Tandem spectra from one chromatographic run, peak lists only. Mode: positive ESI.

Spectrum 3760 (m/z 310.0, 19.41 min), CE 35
114.0 = 4, 176.9 = 2, 202.0 = 5, 203.8 = 9, 208.1 = 2, 209.0 = 3, 243.9 = 16, 245.9 = 31, 247.0 = 5, 267.9 = 38, 281.9 = 98, 292.0 = 11, 309.9 = 100

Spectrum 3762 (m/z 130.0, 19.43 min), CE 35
83.8 = 32, 111.9 = 1, 129.8 = 100

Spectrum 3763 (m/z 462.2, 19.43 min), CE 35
143.9 = 5, 161.9 = 27, 178.9 = 64, 213.0 = 3, 308.0 = 67, 333.0 = 100, 387.1 = 8, 444.1 = 4

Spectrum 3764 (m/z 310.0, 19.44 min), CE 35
113.9 = 4, 177.0 = 2, 201.9 = 3, 203.9 = 7, 208.1 = 3, 210.0 = 2, 239.9 = 2, 243.9 = 18, 245.8 = 38, 246.9 = 5, 267.9 = 37, 281.8 = 100, 292.0 = 8, 309.9 = 100

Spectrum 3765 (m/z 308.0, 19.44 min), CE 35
162.0 = 3, 174.8 = 4, 178.9 = 16, 202.0 = 14, 207.9 = 4, 209.0 = 3, 233.1 = 2, 243.9 = 52, 245.0 = 7, 263.1 = 2, 265.9 = 44, 279.9 = 87, 280.9 = 2, 289.9 = 11, 291.0 = 7, 307.9 = 100

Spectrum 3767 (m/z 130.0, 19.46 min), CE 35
83.8 = 31, 101.9 = 1, 112.0 = 1, 129.9 = 100

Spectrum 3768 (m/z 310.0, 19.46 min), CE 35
113.9 = 4, 176.8 = 3, 201.8 = 5, 203.9 = 9, 208.3 = 4, 210.0 = 2, 244.0 = 15, 245.2 = 2, 245.9 = 30, 247.0 = 4, 267.9 = 40, 281.9 = 93, 292.1 = 8, 309.9 = 100

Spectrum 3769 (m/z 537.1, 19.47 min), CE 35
194.9 = 2, 288.9 = 100, 313.0 = 6, 331.1 = 17, 355.1 = 5, 383.0 = 4, 397.0 = 8, 500.9 = 14, 518.9 = 31

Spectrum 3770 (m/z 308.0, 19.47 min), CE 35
161.9 = 3, 178.9 = 13, 179.8 = 2, 201.9 = 13, 207.9 = 5, 209.0 = 5, 243.9 = 49, 245.0 = 6, 262.9 = 2, 265.8 = 38, 279.9 = 95, 281.0 = 3, 290.0 = 9, 291.1 = 7, 307.9 = 100

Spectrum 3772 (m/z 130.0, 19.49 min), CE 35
83.8 = 30, 101.9 = 1, 129.8 = 100

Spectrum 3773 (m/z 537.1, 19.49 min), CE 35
195.0 = 2, 289.0 = 100, 313.0 = 8, 331.0 = 17, 355.0 = 6, 383.1 = 3, 397.1 = 8, 501.0 = 14, 519.0 = 31

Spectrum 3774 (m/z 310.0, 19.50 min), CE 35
113.9 = 5, 201.8 = 5, 203.9 = 10, 208.0 = 3, 209.0 = 2, 243.9 = 16, 245.9 = 37, 247.0 = 6, 267.9 = 39, 281.9 = 100, 292.0 = 12, 309.9 = 98

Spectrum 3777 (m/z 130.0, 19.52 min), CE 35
83.8 = 31, 101.9 = 1, 129.8 = 100

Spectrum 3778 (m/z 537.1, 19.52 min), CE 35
194.9 = 2, 289.0 = 100, 313.1 = 8, 331.0 = 16, 355.0 = 6, 383.1 = 3, 397.1 = 7, 500.9 = 14, 519.0 = 30

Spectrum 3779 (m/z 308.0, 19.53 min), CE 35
174.9 = 3, 178.9 = 17, 201.9 = 15, 208.1 = 4, 208.9 = 4, 244.0 = 57, 245.0 = 6, 248.1 = 2, 265.8 = 40, 267.1 = 2, 279.9 = 98, 281.0 = 3, 290.1 = 10, 291.1 = 8, 307.9 = 100

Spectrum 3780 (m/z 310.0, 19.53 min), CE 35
114.0 = 4, 202.0 = 3, 203.9 = 9, 208.9 = 2, 209.9 = 2, 211.0 = 2, 244.0 = 16, 245.1 = 4, 246.0 = 31, 246.9 = 6, 267.8 = 39, 281.9 = 91, 292.0 = 10, 293.1 = 2, 309.8 = 100

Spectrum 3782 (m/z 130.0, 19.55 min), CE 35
83.8 = 30, 102.0 = 1, 112.0 = 1, 129.8 = 100

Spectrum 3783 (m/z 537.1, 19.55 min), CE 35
194.9 = 2, 289.0 = 100, 313.0 = 8, 331.0 = 18, 355.1 = 6, 383.0 = 3, 397.1 = 8, 501.0 = 14, 519.0 = 33

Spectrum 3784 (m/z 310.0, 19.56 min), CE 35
113.9 = 4, 201.9 = 5, 203.8 = 8, 208.0 = 4, 209.1 = 3, 244.0 = 17, 245.0 = 3, 245.9 = 30, 247.0 = 5, 267.8 = 43, 282.0 = 99, 292.0 = 10, 309.9 = 100

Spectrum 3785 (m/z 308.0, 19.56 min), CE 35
174.9 = 2, 178.9 = 16, 202.0 = 14, 208.0 = 5, 209.1 = 4, 243.9 = 49, 245.0 = 7, 265.9 = 41, 279.9 = 83, 281.0 = 3, 290.0 = 9, 291.0 = 9, 307.9 = 100

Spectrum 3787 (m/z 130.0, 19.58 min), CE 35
83.8 = 31, 101.9 = 1, 129.9 = 100

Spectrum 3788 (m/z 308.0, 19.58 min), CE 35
174.9 = 3, 178.9 = 13, 180.0 = 2, 201.9 = 17, 208.0 = 3, 209.1 = 3, 223.0 = 2, 233.0 = 2, 243.9 = 52, 245.0 = 11, 265.8 = 44, 279.9 = 100, 281.0 = 3, 290.0 = 9, 291.1 = 7, 307.9 = 92

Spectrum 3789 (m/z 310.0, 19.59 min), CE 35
114.0 = 4, 176.8 = 4, 201.8 = 4, 203.9 = 9, 208.1 = 2, 209.0 = 3, 244.0 = 19, 245.3 = 3, 246.0 = 32, 247.0 = 4, 267.9 = 41, 281.9 = 97, 292.1 = 9, 309.9 = 100

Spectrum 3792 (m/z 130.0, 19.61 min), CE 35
83.8 = 30, 102.0 = 1, 112.9 = 1, 129.8 = 100

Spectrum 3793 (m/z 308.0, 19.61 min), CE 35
178.9 = 14, 201.9 = 16, 208.0 = 3, 209.0 = 4, 243.9 = 59, 245.0 = 8, 265.8 = 47, 266.9 = 3, 279.9 = 97, 281.0 = 2, 290.1 = 9, 291.0 = 9, 307.9 = 100

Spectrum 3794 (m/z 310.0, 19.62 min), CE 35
113.9 = 5, 176.9 = 2, 201.9 = 4, 204.0 = 9, 208.2 = 2, 243.9 = 16, 244.9 = 2, 245.9 = 35, 246.9 = 5, 265.0 = 2, 267.9 = 43, 281.9 = 99, 292.0 = 8, 309.9 = 100

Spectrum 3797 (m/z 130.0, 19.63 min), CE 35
83.8 = 30, 101.9 = 1, 112.0 = 1, 129.8 = 100

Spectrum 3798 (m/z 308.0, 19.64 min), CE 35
162.0 = 3, 178.9 = 11, 201.9 = 16, 208.0 = 4, 208.9 = 4, 222.9 = 2, 232.9 = 2, 243.9 = 51, 245.0 = 10, 265.8 = 40, 279.9 = 90, 280.9 = 3, 290.0 = 7, 291.0 = 8, 307.9 = 100

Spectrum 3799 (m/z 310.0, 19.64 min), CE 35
113.8 = 3, 176.9 = 2, 201.9 = 4, 203.9 = 8, 208.0 = 3, 209.0 = 3, 240.1 = 2, 243.9 = 17, 244.8 = 3, 245.9 = 29, 247.0 = 5, 267.9 = 45, 281.9 = 91, 292.1 = 6, 293.2 = 2, 309.9 = 100

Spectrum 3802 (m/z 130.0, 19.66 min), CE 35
83.8 = 30, 129.9 = 100

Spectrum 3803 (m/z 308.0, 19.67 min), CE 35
161.8 = 2, 174.9 = 2, 178.9 = 14, 201.9 = 15, 208.0 = 5, 209.0 = 5, 244.0 = 54, 245.0 = 8, 261.9 = 2, 265.9 = 38, 272.2 = 2, 279.9 = 84, 281.0 = 2, 290.0 = 8, 291.1 = 5, 307.9 = 100

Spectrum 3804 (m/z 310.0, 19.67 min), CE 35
114.0 = 4, 176.6 = 2, 201.8 = 3, 204.0 = 6, 208.0 = 4, 208.9 = 3, 244.0 = 15, 245.0 = 2, 245.9 = 37, 247.0 = 6, 267.8 = 37, 282.0 = 98, 292.0 = 6, 300.3 = 3, 309.9 = 100

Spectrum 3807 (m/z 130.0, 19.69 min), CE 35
83.8 = 31, 101.9 = 1, 129.9 = 100

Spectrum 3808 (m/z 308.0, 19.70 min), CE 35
174.8 = 2, 179.0 = 12, 201.9 = 16, 208.0 = 4, 208.9 = 3, 232.7 = 2, 243.9 = 50, 245.0 = 11, 265.9 = 44, 272.2 = 2, 279.9 = 88, 281.0 = 2, 290.1 = 6, 291.0 = 6, 307.9 = 100

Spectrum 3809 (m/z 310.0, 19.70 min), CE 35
113.9 = 5, 202.0 = 4, 203.9 = 7, 208.1 = 3, 209.1 = 3, 244.0 = 16, 245.9 = 38, 247.0 = 6, 265.0 = 2, 267.8 = 42, 273.8 = 2, 281.9 = 100, 292.0 = 9, 309.9 = 92

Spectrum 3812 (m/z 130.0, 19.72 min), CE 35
83.8 = 31, 101.9 = 1, 129.8 = 100

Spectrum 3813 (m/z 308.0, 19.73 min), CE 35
174.9 = 3, 178.9 = 12, 201.9 = 12, 208.0 = 4, 209.0 = 6, 243.9 = 62, 245.1 = 8, 265.9 = 40, 272.6 = 3, 280.0 = 91, 281.0 = 3, 290.1 = 8, 291.0 = 4, 307.9 = 100

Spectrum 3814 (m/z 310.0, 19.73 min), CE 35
114.0 = 3, 174.7 = 2, 201.9 = 6, 203.9 = 9, 207.8 = 3, 208.9 = 3, 210.0 = 2, 210.9 = 2, 244.0 = 15, 244.9 = 3, 246.0 = 32, 247.0 = 5, 264.9 = 2, 267.8 = 43, 281.9 = 98, 292.0 = 7, 309.9 = 100

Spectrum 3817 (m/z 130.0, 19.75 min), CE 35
83.8 = 30, 101.9 = 1, 129.8 = 100

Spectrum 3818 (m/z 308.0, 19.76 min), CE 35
178.9 = 13, 179.9 = 2, 201.9 = 12, 207.9 = 3, 209.0 = 4, 215.7 = 2, 243.9 = 53, 245.0 = 9, 264.2 = 2, 265.2 = 2, 265.8 = 31, 266.9 = 3, 272.3 = 2, 279.9 = 92, 280.8 = 2, 290.0 = 10, 291.0 = 6, 307.9 = 100

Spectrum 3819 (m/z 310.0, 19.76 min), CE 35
114.0 = 3, 176.9 = 2, 201.9 = 6, 204.0 = 8, 208.0 = 2, 209.1 = 3, 243.9 = 16, 245.9 = 35, 247.1 = 5, 267.9 = 40, 281.9 = 88, 292.0 = 9, 301.0 = 2, 310.0 = 100

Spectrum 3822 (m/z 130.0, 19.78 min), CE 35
83.8 = 30, 129.8 = 100

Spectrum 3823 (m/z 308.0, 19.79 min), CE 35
162.0 = 2, 174.9 = 4, 178.9 = 9, 201.9 = 13, 208.0 = 3, 209.0 = 6, 243.9 = 52, 245.0 = 10, 264.6 = 3, 265.9 = 37, 272.3 = 2, 279.9 = 93, 290.0 = 11, 291.0 = 3, 307.9 = 100

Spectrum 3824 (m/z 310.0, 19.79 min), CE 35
114.0 = 3, 175.0 = 2, 201.9 = 4, 203.9 = 10, 208.0 = 2, 209.0 = 3, 244.0 = 18, 245.2 = 5, 245.9 = 32, 247.0 = 5, 267.2 = 3, 267.9 = 37, 281.9 = 95, 292.0 = 8, 309.9 = 100

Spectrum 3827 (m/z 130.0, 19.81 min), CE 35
83.8 = 25, 101.9 = 1, 111.9 = 1, 129.9 = 100

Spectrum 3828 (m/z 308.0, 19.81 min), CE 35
161.9 = 3, 174.8 = 3, 178.9 = 10, 202.0 = 16, 208.0 = 3, 209.0 = 3, 243.9 = 54, 244.9 = 9, 265.9 = 38, 279.9 = 99, 280.9 = 2, 289.9 = 9, 290.9 = 4, 307.9 = 100

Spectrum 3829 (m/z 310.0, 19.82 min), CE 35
113.9 = 4, 176.9 = 2, 179.0 = 2, 201.9 = 6, 204.0 = 9, 207.9 = 3, 209.1 = 2, 210.1 = 2, 243.9 = 17, 244.9 = 2, 246.0 = 36, 246.9 = 4, 265.0 = 2, 267.9 = 34, 281.9 = 93, 283.0 = 2, 292.2 = 8, 309.9 = 100

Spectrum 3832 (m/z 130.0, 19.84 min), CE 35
83.8 = 31, 101.9 = 1, 129.8 = 100

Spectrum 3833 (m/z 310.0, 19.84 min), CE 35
113.9 = 4, 176.9 = 2, 201.9 = 4, 204.0 = 10, 208.0 = 3, 208.9 = 4, 244.0 = 20, 245.8 = 32, 247.0 = 3, 265.0 = 2, 267.8 = 39, 281.9 = 98, 292.1 = 12, 301.7 = 3, 309.9 = 100

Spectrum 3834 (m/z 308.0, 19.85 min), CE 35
162.0 = 2, 174.9 = 2, 178.9 = 8, 201.9 = 15, 208.0 = 3, 209.1 = 5, 243.9 = 49, 245.0 = 7, 263.0 = 2, 265.8 = 43, 279.9 = 89, 280.9 = 3, 289.9 = 8, 291.1 = 2, 307.9 = 100

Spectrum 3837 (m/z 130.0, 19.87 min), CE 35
83.8 = 29, 101.9 = 1, 129.8 = 100

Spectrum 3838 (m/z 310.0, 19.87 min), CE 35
114.0 = 4, 176.8 = 2, 201.8 = 4, 203.8 = 11, 207.9 = 3, 209.0 = 3, 244.0 = 17, 245.3 = 4, 245.9 = 32, 247.0 = 4, 264.3 = 3, 267.9 = 35, 281.9 = 100, 292.0 = 13, 309.9 = 98

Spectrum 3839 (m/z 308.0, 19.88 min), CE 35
174.9 = 3, 178.9 = 7, 180.0 = 2, 201.9 = 12, 208.0 = 3, 209.0 = 4, 243.9 = 49, 245.0 = 8, 265.9 = 35, 271.9 = 2, 272.9 = 2, 279.9 = 83, 281.1 = 2, 289.5 = 2, 290.1 = 10, 291.0 = 4, 307.9 = 100

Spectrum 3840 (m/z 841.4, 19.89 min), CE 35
626.3 = 9, 629.2 = 3, 634.1 = 3, 647.2 = 20, 652.2 = 17, 666.2 = 6, 670.1 = 7, 679.1 = 23, 684.1 = 40, 755.1 = 8, 765.1 = 3, 772.7 = 3, 773.3 = 19, 787.2 = 10, 791.2 = 61, 805.1 = 19, 809.2 = 92, 823.1 = 100

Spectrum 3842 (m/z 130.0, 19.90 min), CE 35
83.8 = 30, 101.9 = 1, 129.8 = 100

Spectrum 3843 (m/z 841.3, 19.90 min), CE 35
522.2 = 3, 626.3 = 8, 629.1 = 3, 643.1 = 3, 647.2 = 23, 652.2 = 18, 666.2 = 6, 670.1 = 7, 679.2 = 28, 684.2 = 45, 755.2 = 7, 765.3 = 3, 773.2 = 18, 787.2 = 7, 791.2 = 47, 805.1 = 16, 809.1 = 100, 823.1 = 80

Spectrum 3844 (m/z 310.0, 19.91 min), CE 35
114.0 = 5, 177.0 = 2, 201.8 = 4, 203.9 = 10, 208.1 = 3, 209.0 = 3, 209.9 = 2, 240.0 = 3, 243.9 = 15, 245.9 = 39, 246.9 = 4, 265.0 = 3, 267.9 = 42, 281.9 = 89, 292.0 = 10, 301.6 = 2, 309.9 = 100

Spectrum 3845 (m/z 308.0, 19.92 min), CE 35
175.0 = 3, 179.0 = 12, 201.9 = 12, 208.1 = 3, 209.0 = 3, 243.9 = 50, 244.9 = 9, 265.9 = 40, 272.1 = 2, 279.9 = 84, 280.9 = 3, 290.1 = 8, 291.1 = 3, 307.9 = 100

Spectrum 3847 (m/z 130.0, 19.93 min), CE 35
83.8 = 31, 101.9 = 1, 129.8 = 100

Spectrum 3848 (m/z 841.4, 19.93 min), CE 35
522.1 = 3, 603.1 = 3, 626.2 = 11, 629.2 = 3, 643.2 = 3, 647.2 = 27, 652.2 = 18, 666.4 = 2, 670.1 = 9, 679.2 = 38, 684.2 = 42, 755.2 = 3, 773.1 = 9, 787.3 = 5, 791.2 = 33, 805.2 = 11, 809.1 = 100, 823.1 = 45

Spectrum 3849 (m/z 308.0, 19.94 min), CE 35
179.0 = 12, 201.9 = 14, 208.0 = 4, 209.0 = 5, 244.0 = 53, 245.0 = 9, 248.0 = 2, 263.1 = 2, 265.9 = 38, 272.9 = 2, 279.9 = 99, 281.0 = 2, 290.0 = 9, 291.0 = 4, 307.9 = 100

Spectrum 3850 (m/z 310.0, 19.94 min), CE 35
114.1 = 4, 201.8 = 5, 204.0 = 9, 208.9 = 3, 244.0 = 21, 245.0 = 3, 245.9 = 36, 247.0 = 3, 267.8 = 38, 281.9 = 100, 292.1 = 10, 293.1 = 2, 309.8 = 100

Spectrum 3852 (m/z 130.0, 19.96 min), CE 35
83.8 = 31, 101.9 = 1, 129.8 = 100

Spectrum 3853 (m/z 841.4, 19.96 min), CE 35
522.2 = 4, 603.3 = 3, 626.3 = 12, 629.2 = 4, 643.3 = 3, 647.2 = 31, 652.2 = 18, 670.0 = 9, 679.1 = 40, 684.1 = 40, 773.2 = 7, 791.2 = 21, 805.1 = 7, 809.2 = 100, 822.7 = 2, 823.3 = 22

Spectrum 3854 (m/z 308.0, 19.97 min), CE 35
174.9 = 2, 178.9 = 11, 180.0 = 2, 201.9 = 12, 208.0 = 4, 209.0 = 4, 243.9 = 48, 245.0 = 7, 265.9 = 38, 267.0 = 3, 273.0 = 3, 279.9 = 84, 281.0 = 2, 290.0 = 11, 291.0 = 3, 307.9 = 100

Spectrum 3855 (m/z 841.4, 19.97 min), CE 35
523.2 = 4, 604.2 = 4, 626.3 = 4, 627.3 = 9, 630.1 = 4, 647.2 = 6, 648.2 = 27, 652.2 = 5, 653.2 = 15, 671.1 = 6, 679.5 = 12, 680.2 = 33, 684.2 = 9, 685.2 = 30, 792.4 = 15, 806.2 = 6, 810.1 = 100, 824.3 = 14

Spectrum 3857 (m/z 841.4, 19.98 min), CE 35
464.3 = 2, 522.2 = 4, 603.1 = 3, 626.2 = 14, 643.2 = 4, 647.1 = 33, 652.2 = 21, 661.1 = 2, 670.0 = 9, 679.2 = 48, 684.1 = 42, 765.2 = 3, 773.3 = 4, 791.3 = 17, 805.2 = 5, 809.1 = 100, 823.2 = 14

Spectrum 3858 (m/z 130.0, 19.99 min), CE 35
83.7 = 31, 101.9 = 1, 129.8 = 100

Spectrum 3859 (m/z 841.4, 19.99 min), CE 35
523.2 = 5, 604.2 = 4, 627.3 = 11, 644.1 = 6, 647.4 = 10, 648.3 = 33, 652.2 = 7, 653.2 = 18, 671.0 = 8, 679.3 = 9, 680.1 = 38, 684.3 = 11, 685.2 = 37, 792.3 = 13, 806.2 = 6, 809.7 = 14, 810.3 = 100, 824.3 = 13

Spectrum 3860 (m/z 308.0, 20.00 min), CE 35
174.9 = 2, 179.0 = 7, 201.9 = 13, 208.0 = 5, 208.9 = 4, 243.9 = 47, 245.1 = 9, 263.0 = 2, 265.3 = 2, 265.9 = 36, 279.9 = 86, 280.9 = 2, 290.0 = 11, 291.0 = 4, 307.9 = 100

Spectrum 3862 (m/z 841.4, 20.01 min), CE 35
464.3 = 2, 522.2 = 5, 603.2 = 3, 626.2 = 14, 629.2 = 4, 643.2 = 4, 647.2 = 31, 652.1 = 19, 670.1 = 9, 679.1 = 52, 684.2 = 43, 773.2 = 4, 791.2 = 12, 805.2 = 6, 809.1 = 100, 823.1 = 9

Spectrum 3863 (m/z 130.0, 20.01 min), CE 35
83.8 = 32, 101.8 = 1, 111.9 = 1, 129.8 = 100

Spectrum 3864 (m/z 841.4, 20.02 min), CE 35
523.2 = 4, 627.3 = 12, 630.2 = 4, 644.3 = 5, 647.3 = 10, 648.2 = 36, 652.3 = 5, 653.2 = 17, 671.1 = 8, 679.3 = 13, 680.3 = 46, 684.2 = 11, 685.2 = 40, 792.4 = 10, 806.2 = 6, 809.6 = 20, 810.2 = 100, 824.2 = 10

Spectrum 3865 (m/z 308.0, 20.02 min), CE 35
162.0 = 2, 178.9 = 9, 201.8 = 15, 208.0 = 2, 209.1 = 5, 243.9 = 49, 244.9 = 9, 265.8 = 38, 266.8 = 2, 279.9 = 93, 281.1 = 3, 290.0 = 10, 291.0 = 4, 307.9 = 100

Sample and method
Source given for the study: Solanum lycopersicum
Instrument: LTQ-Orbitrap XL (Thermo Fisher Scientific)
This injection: organism: Solanum lycopersicum; isolate: KTP001; dev stage: stage 4 fruit
Data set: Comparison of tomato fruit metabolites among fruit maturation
